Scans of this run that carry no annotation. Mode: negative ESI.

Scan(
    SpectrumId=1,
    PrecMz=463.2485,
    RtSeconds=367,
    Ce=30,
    mz_values=[134.037, 135.043, 175.039, 179.034, 295.228, 431.246],
    intensity_values=[5348, 5587, 7303, 10000, 6266, 9721]
)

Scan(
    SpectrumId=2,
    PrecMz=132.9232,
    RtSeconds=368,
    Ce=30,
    mz_values=[100.933, 114.858],
    intensity_values=[10000, 5635]
)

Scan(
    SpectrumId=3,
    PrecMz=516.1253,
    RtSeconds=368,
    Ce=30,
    mz_values=[191.056],
    intensity_values=[10000]
)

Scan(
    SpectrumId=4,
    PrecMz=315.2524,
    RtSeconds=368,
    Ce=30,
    mz_values=[315.251],
    intensity_values=[10000]
)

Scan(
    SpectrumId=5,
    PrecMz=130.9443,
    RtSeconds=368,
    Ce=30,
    mz_values=[100.933],
    intensity_values=[10000]
)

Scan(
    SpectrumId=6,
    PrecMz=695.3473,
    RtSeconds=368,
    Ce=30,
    mz_values=[397.134],
    intensity_values=[10000]
)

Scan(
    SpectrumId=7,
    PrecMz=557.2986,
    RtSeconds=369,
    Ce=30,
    mz_values=[275.203],
    intensity_values=[10000]
)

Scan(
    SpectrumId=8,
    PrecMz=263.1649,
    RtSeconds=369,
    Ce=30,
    mz_values=[205.161, 231.797],
    intensity_values=[10000, 3730]
)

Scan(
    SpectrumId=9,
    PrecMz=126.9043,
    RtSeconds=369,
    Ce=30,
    mz_values=[126.904],
    intensity_values=[10000]
)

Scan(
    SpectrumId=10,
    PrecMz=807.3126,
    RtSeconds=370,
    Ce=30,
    mz_values=[100.933, 130.944, 131.212, 597.456],
    intensity_values=[6445, 10000, 464, 291]
)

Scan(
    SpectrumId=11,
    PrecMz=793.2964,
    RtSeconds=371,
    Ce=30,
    mz_values=[100.933, 116.928],
    intensity_values=[251, 10000]
)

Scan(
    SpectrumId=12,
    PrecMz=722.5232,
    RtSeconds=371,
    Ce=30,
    mz_values=[101.024, 113.024, 119.035, 125.024, 143.034, 161.045, 162.048, 179.056, 180.061, 221.066, 235.082, 236.085, 253.091, 277.217, 278.221, 287.078, 288.080, 305.088, 306.091, 323.098, 397.136, 397.256, 398.139, 398.266, 398.359, 415.146, 416.149, 676.364],
    intensity_values=[724, 453, 417, 547, 435, 573, 263, 860, 207, 261, 1700, 749, 453, 4851, 4807, 493, 301, 459, 308, 337, 10000, 602, 8623, 195, 232, 4111, 4121, 340]
)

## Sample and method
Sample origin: Ipomoea batatas
Mass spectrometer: Shimadzu LCMS-9030
Strain: Jane
Extract: 80% methanol
Material: leaves
Method: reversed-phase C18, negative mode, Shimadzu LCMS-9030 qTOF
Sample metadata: sample source: leaves Biological Replication; number: 3
Study: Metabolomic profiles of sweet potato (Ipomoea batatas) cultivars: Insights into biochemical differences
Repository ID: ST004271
